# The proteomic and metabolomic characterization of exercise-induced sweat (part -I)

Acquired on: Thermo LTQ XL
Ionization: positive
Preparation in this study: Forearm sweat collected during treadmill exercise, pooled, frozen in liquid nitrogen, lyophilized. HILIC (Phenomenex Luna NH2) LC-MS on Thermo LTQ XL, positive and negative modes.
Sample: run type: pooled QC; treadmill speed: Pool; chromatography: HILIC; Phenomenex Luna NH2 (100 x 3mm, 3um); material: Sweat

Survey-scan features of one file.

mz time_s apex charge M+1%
217.104 2 2.0e5 - -
186.876 3 1.6e5 - -
186.883 5 1.5e5 - -
217.104 7 1.7e5 - -
195.123 13 1.6e5 - -
186.876 17 1.6e5 - -
409.150 17 1.5e5 - -
195.122 18 1.7e5 - -
217.104 21 1.5e5 - -
124.087 22 1.8e5 - -
195.123 29 1.6e5 - -
217.104 30 1.8e5 - -
328.215 33 2.4e5 - -
372.241 33 2.2e5 - -
416.268 34 2.4e5 - -
284.189 34 2.6e5 - -
380.336 34 1.5e5 - -
393.285 34 1.2e6 1 25
322.296 34 2.5e5 - -
460.293 34 1.6e5 - -
305.268 34 1.6e5 - -
163.133 34 2.1e5 - -
186.878 34 1.5e5 - -
382.280 35 9.2e5 - -
321.227 35 6.4e5 - -
105.042 35 4.3e5 - -
338.253 35 1.3e6 1 17
470.331 35 6.3e5 - -
426.305 35 6.3e5 - -
343.209 35 2.3e5 - -
500.378 35 4.1e5 - -
442.336 35 6.9e5 1 26
384.295 35 1.4e6 1 22
514.357 35 6.6e5 1 24
367.267 35 3.8e5 - -
224.185 35 2.3e5 - -
207.159 36 4.6e5 - -
238.120 36 5.3e5 - -
389.250 36 3.3e5 - -
309.227 36 3.0e6 1 16
326.254 36 2.0e6 1 17
186.867 36 1.5e5 - -
273.167 36 2.2e6 - -
331.209 36 9.5e5 - -
251.185 36 6.7e6 1 12
268.212 36 1.1e6 - -
296.243 36 3.1e5 - -
274.169 37 2.1e5 - -
215.125 37 2.5e5 - -
314.216 37 2.3e5 - -
358.243 37 2.9e5 - -
402.269 37 2.1e5 - -
432.280 39 5.0e6 1 18
476.305 39 3.8e6 1 21
305.157 39 1.3e6 - -
423.274 39 8.6e5 2 33
277.105 39 4.7e5 - -
349.183 39 2.6e5 - -
300.202 39 7.4e6 1 13
239.149 39 6.5e6 1 13
256.175 39 6.3e6 1 10
388.253 39 5.7e6 1 20
344.227 39 5.5e6 1 16
261.131 39 2.9e6 1 13
520.332 39 2.3e6 1 25
283.175 39 2.2e6 1 12
284.331 39 7.9e5 - -
445.287 39 7.5e5 2 43
327.200 39 5.8e5 - -
511.326 39 4.4e5 - -
489.313 39 4.2e5 2 43
328.232 39 3.4e5 - -
437.236 39 3.1e5 - -
409.181 39 2.5e5 - -
401.263 39 2.5e5 - -
321.131 39 1.9e5 - -
371.230 39 1.7e5 - -
186.874 39 1.6e5 - -
467.301 39 6.7e5 2 42
144.982 39 4.4e5 - -
195.122 40 6.7e6 1 8
212.149 40 3.1e6 1 9
217.104 40 1.9e6 - -
284.207 40 1.1e6 - -
230.248 40 7.9e5 - -
130.159 40 1.0e6 - -
272.258 40 5.1e5 - -
240.180 40 7.0e5 - -
267.193 40 7.1e5 - -
206.138 41 8.4e5 - -
107.966 41 1.8e5 - -
335.167 44 1.5e5 - -
124.087 45 1.6e5 - -
451.214 45 2.6e5 - -
495.242 46 2.2e5 - -
197.103 47 1.5e5 - -
139.050 47 1.9e7 1 7
121.039 47 1.7e6 - -
161.032 47 3.1e5 - -
407.186 47 2.2e5 - -
144.982 47 1.5e5 - -
407.189 49 1.6e5 - -
100.112 49 5.9e5 - -
130.159 50 4.9e5 - -
319.136 52 5.5e5 - -
261.130 52 2.0e5 - -
217.104 52 5.1e5 - -
65.019 52 3.1e5 - -
79.989 52 1.2e6 - -
212.148 53 1.6e5 - -
230.248 53 3.3e5 - -
409.151 53 2.8e5 - -
64.015 54 1.1e7 - -
61.039 54 7.7e6 - -
105.042 54 2.3e6 - -
78.066 54 5.6e5 - -
102.066 54 2.9e5 - -
83.021 54 1.5e5 - -
121.072 54 5.0e5 - -
427.158 54 2.0e5 - -
272.258 55 2.2e5 - -
273.168 56 1.8e5 - -
267.193 56 6.1e5 - -
212.149 58 1.6e5 - -
273.168 59 1.5e5 - -
186.867 59 1.8e5 - -
102.127 62 2.7e5 - -
263.110 63 3.6e5 - -
235.119 65 9.9e5 1 14
163.123 65 4.4e5 - -
343.295 66 6.6e5 - -
139.050 66 3.9e7 1 7
186.871 67 1.5e5 - -
178.143 68 1.3e6 1 10
136.048 68 1.9e5 - -
118.122 68 1.7e5 - -
227.125 69 5.0e5 - -
114.066 69 2.0e6 - -
87.091 69 1.6e5 - -
88.075 69 2.7e5 - -
90.055 70 2.4e5 - -
212.149 70 1.6e5 - -
118.086 70 5.2e5 - -
116.070 70 2.6e5 - -
132.138 71 2.0e5 - -
74.096 73 2.7e6 - -
283.049 74 1.8e5 - -
104.107 77 1.3e7 1 6
90.055 77 1.5e5 - -
186.879 77 1.5e5 - -
134.117 80 2.5e6 1 7
301.284 81 2.2e5 - -
241.203 81 1.5e5 - -
150.112 83 9.1e6 1 7
134.117 85 2.3e6 1 6
164.128 85 1.9e6 1 10
186.869 85 1.7e5 - -
90.091 85 3.0e6 - -
72.081 85 1.5e5 - -
120.102 86 1.6e5 - -
91.095 86 1.6e5 - -
179.040 86 6.1e5 - -
177.043 86 5.6e5 - -
285.047 86 3.4e5 - -
283.050 86 2.0e5 - -
287.045 86 2.0e5 - -
104.107 89 2.9e5 - -
287.233 91 3.0e5 - -
74.060 93 1.9e5 - -
150.112 94 9.3e5 - -
217.104 95 1.8e5 - -
186.872 95 1.8e5 - -
90.091 98 2.0e6 - -
186.879 99 1.6e5 - -
273.167 101 1.7e5 - -
164.128 102 1.6e5 - -
87.092 103 1.6e5 - -
217.104 110 2.3e5 - -
87.092 117 1.4e5 - -
273.167 118 1.6e5 - -
186.866 119 1.7e5 - -
186.870 125 1.6e5 - -
231.170 125 3.2e5 - -
88.075 126 2.7e5 - -
186.882 127 1.5e5 - -
106.086 130 9.7e5 - -
273.168 135 1.6e5 - -
126.022 136 3.0e5 - -
61.039 137 1.6e5 - -
100.112 138 5.2e5 - -
74.096 145 1.6e6 - -
76.075 147 1.5e5 - -
87.091 151 1.6e5 - -
182.160 155 2.1e5 - -
115.086 156 3.8e6 - -
217.104 156 2.4e5 - -
116.089 157 2.1e5 - -
186.874 159 1.7e5 - -
217.104 159 2.2e5 - -
74.060 160 1.8e5 - -
